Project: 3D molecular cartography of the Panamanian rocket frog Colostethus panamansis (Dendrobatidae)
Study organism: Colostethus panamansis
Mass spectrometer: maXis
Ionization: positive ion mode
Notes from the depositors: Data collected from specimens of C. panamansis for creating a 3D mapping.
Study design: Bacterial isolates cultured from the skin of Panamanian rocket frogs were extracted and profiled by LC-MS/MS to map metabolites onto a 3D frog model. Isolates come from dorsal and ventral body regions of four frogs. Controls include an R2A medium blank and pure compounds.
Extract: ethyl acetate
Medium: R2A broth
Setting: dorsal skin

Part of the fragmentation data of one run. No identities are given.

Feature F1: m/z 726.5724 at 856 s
111.133 11
120.983 25
138.997 9
140.088 15
164.030 100
180.010 10
182.051 9
226.985 12
294.319 14
300.166 9
341.259 13
372.989 8
427.282 14
433.282 13
563.580 98
564.579 36
585.567 87
586.560 38
589.599 53
683.554 37
684.558 15
685.423 8

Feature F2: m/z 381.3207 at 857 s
112.090 13
126.106 32
164.130 6
178.143 13
180.127 11
194.106 12
206.140 8
207.145 7
225.188 16
234.146 53
235.152 12
236.147 9
263.167 8
265.194 8
279.212 17
291.210 100
292.211 31
293.225 6
308.228 6
321.240 6
336.272 85
337.276 23

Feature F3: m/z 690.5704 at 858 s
95.100 7
121.119 5
123.136 3
135.134 6
137.151 5
219.239 10
226.989 4
237.248 5
239.266 18
240.272 3
280.300 9
282.317 5
311.301 8
313.312 4
398.040 3
455.360 3
533.325 3
549.563 100
550.566 42
551.579 37
552.572 16
663.266 3

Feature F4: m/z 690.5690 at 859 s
107.099 5
109.123 6
123.132 4
163.164 5
219.230 3
221.251 4
237.259 10
239.268 11
240.274 5
280.294 4
312.306 3
313.322 3
314.050 3
415.983 3
514.333 3
549.563 100
550.500 4
550.567 53
551.514 6
551.579 19
552.581 9
593.973 3

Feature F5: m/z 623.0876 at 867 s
126.008 6
245.970 5
269.975 5
287.986 5
289.979 10
291.977 5
330.000 7
331.998 13
333.991 6
350.014 4
352.005 12
394.025 24
414.031 18
416.027 12
456.048 21
458.046 7
476.055 22
478.053 39
479.055 6
540.077 100
541.078 11
558.093 32

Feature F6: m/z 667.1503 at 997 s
135.060 8
143.096 7
155.130 7
308.020 6
325.083 6
325.169 6
333.204 6
352.966 7
427.107 6
438.099 7
461.208 7
462.043 6
478.049 9
530.163 6
535.301 11
540.085 6
558.089 8
569.924 6
622.104 100
623.108 13
624.116 9
665.372 7

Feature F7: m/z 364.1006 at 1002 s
97.038 5
111.031 9
123.095 9
135.048 9
136.075 6
150.093 12
152.073 100
153.061 16
155.027 5
182.063 11
198.133 6
222.022 6
248.961 6
250.118 6
252.129 7
264.940 7
268.961 6
273.083 6
290.109 8
324.931 5
328.876 5

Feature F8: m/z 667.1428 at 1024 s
140.090 6
211.174 5
224.109 7
338.872 4
358.906 5
374.072 7
414.014 5
420.860 7
456.054 5
481.822 4
488.961 5
540.084 12
552.837 4
558.081 9
575.809 5
622.100 100
623.107 26
623.915 5
624.111 10
626.314 4

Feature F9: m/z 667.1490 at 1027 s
157.075 8
171.102 5
224.098 5
246.944 5
254.140 5
261.138 4
277.990 7
291.127 5
292.034 8
339.059 5
356.235 6
526.317 5
540.066 15
552.793 5
558.103 7
622.110 100
623.101 17

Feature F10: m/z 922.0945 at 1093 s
174.123 82
187.028 54
225.067 57
313.048 96
363.098 80
386.905 82
469.044 100
502.021 66
551.851 54
577.958 57
578.832 62
587.837 63
602.161 62
620.089 67
678.061 96
744.705 66
755.848 67
806.232 66
888.315 62

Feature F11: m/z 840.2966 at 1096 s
182.125 7
193.092 100
221.087 9
242.061 9
258.713 8
301.182 9
318.179 7
329.994 6
344.140 9
347.222 7
356.183 7
385.170 8
403.162 15
404.171 11
411.012 7
500.279 6
501.142 14
593.562 7
611.766 6
740.360 7
740.877 7
771.890 7

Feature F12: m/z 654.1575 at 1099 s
110.109 5
130.100 5
130.120 4
136.078 100
137.066 5
142.105 6
144.088 5
157.147 4
185.069 6
196.080 7
245.109 7
250.130 5
258.188 6
270.101 6
281.145 5
329.153 4
330.101 14
348.109 11
428.093 5
435.214 5
545.236 4
622.129 8

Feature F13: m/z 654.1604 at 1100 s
97.035 7
130.101 9
136.077 100
137.087 13
184.117 11
187.082 7
211.116 7
213.044 7
221.124 6
226.106 6
227.084 10
258.153 6
259.124 12
265.128 7
270.118 7
286.202 7
307.069 8
348.110 16
349.119 7
365.691 7
469.678 8
499.272 8

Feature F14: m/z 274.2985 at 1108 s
100.091 8
102.068 11
102.106 17
102.123 11
106.101 15
130.081 7
147.096 8
150.119 8
162.108 9
185.129 8
200.057 7
205.158 9
211.080 8
211.154 8
229.131 7
230.276 12
254.282 12
256.294 100
257.298 22
258.163 8
259.022 8
271.166 10

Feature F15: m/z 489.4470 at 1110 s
100.087 11
133.060 6
142.952 11
147.129 7
155.029 6
156.087 6
169.087 7
190.093 9
197.073 8
208.002 7
212.092 7
230.282 7
237.074 7
254.042 6
283.135 8
333.218 6
337.203 6
377.165 7
426.391 12
444.404 100
445.411 51
446.401 12

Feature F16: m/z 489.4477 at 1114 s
97.006 8
119.106 10
123.134 7
152.076 7
161.041 8
164.944 9
166.941 8
169.011 8
169.151 8
177.135 7
217.977 7
226.099 8
241.145 7
269.085 8
269.166 7
281.135 11
349.092 8
403.139 7
444.399 100
445.399 33
446.406 24
447.417 9

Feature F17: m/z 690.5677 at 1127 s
106.964 6
109.115 13
111.136 6
135.137 6
139.108 5
171.138 6
193.111 5
197.100 7
240.271 7
280.293 11
313.308 8
315.093 5
319.156 5
333.143 5
415.696 6
527.222 5
549.556 100
550.487 6
550.555 23
551.571 26
552.577 7
590.231 6

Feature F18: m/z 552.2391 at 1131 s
134.916 20
148.069 51
164.066 34
231.065 26
233.058 26
237.969 17
250.078 17
278.962 29
279.966 74
280.969 26
281.969 100
282.978 48
283.977 97
297.975 22
299.981 60
300.975 19
323.963 17
325.964 43
343.974 20
392.099 17
394.114 17
550.248 75

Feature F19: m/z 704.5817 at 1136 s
99.129 4
107.095 7
125.072 5
135.135 5
155.094 3
163.167 3
181.065 4
193.054 3
193.123 4
239.263 19
268.947 4
282.309 5
291.150 3
294.319 7
302.187 3
313.311 5
318.262 4
325.317 7
543.529 3
563.570 100
564.569 71
565.577 12

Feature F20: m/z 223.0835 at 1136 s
119.060 21
122.115 18
160.137 17
191.022 100
193.015 20
197.003 20
207.058 88
208.065 21
209.048 73
210.036 17
210.061 29
215.007 16

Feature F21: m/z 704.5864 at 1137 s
95.098 5
97.110 3
124.065 3
135.132 4
137.153 4
149.156 4
150.150 3
239.263 4
240.247 3
251.267 3
282.318 5
294.318 6
325.312 10
329.152 3
423.230 3
447.431 3
471.195 3
500.802 3
507.248 3
563.571 100
564.575 38
565.584 11

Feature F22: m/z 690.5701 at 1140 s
98.115 3
109.113 4
121.112 3
135.130 7
138.153 3
178.076 3
219.239 3
219.251 4
237.253 9
239.266 4
279.189 3
280.054 4
280.293 7
282.311 4
355.277 6
547.545 4
549.553 100
550.552 49
551.565 30
552.581 5
553.563 3
553.591 3

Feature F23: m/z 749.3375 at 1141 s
107.097 24
123.095 25
229.084 31
250.073 21
252.136 21
252.258 22
270.174 26
305.149 26
316.056 23
359.209 30
369.286 25
397.215 25
410.204 26
454.424 25
460.090 23
471.253 26
547.193 23
605.630 23
613.261 22
657.365 22
659.349 100
704.139 28

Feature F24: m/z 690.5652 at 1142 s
101.075 3
123.132 4
125.145 5
135.130 4
142.051 3
151.157 5
163.177 3
181.104 3
219.237 3
239.266 6
280.302 8
282.313 6
300.127 3
311.300 6
313.310 8
329.195 4
333.245 5
395.274 3
549.553 100
550.557 50
551.568 29
552.576 4

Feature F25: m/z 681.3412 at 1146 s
101.070 18
114.067 16
125.076 16
207.173 26
241.114 17
287.184 16
303.134 15
307.196 15
319.271 23
335.261 18
337.289 21
344.197 17
353.261 22
355.186 26
497.262 17
506.241 16
545.335 23
589.337 22
591.288 19
591.352 100
622.120 16
635.347 39

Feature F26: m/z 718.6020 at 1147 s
102.072 3
109.115 5
115.083 3
123.131 3
135.132 4
137.149 3
237.245 3
265.282 7
280.300 5
282.319 2
308.326 5
309.335 5
313.301 3
339.330 7
418.312 2
575.574 55
575.647 3
576.579 30
577.591 100
578.595 42
579.589 7
580.603 3

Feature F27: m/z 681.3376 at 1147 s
99.051 17
152.127 17
221.116 21
224.072 17
225.097 16
237.256 17
270.279 22
293.165 19
293.242 16
295.178 17
311.284 28
364.155 20
437.282 15
545.322 35
591.344 100
592.359 29
593.364 17
599.274 15
635.344 54
636.363 25
679.390 17
679.501 18

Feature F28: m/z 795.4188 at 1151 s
148.020 67
178.038 77
205.108 79
223.089 86
239.118 91
265.134 83
267.133 77
307.189 82
335.259 67
380.127 77
391.022 67
399.118 70
406.245 96
511.470 77
515.424 74
628.318 72
705.420 93
705.464 79
706.439 89
749.420 77
750.418 100
793.583 86

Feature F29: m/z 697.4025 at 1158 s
118.104 59
123.059 80
140.060 62
142.961 71
149.153 60
151.162 61
173.121 70
177.088 58
178.020 62
249.220 71
251.271 94
265.166 65
312.211 65
365.176 62
382.061 88
385.249 60
454.327 65
487.200 65
511.392 69
552.576 100
605.311 79
695.398 80

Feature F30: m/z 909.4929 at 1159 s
135.135 100
173.107 66
179.081 71
180.921 66
212.130 68
265.122 87
281.984 75
303.064 78
341.152 70
383.171 70
393.120 69
479.291 75
516.196 84
521.360 86
550.260 78
569.370 74
575.570 90
584.136 70
639.433 74
734.614 86
817.504 66
907.929 80
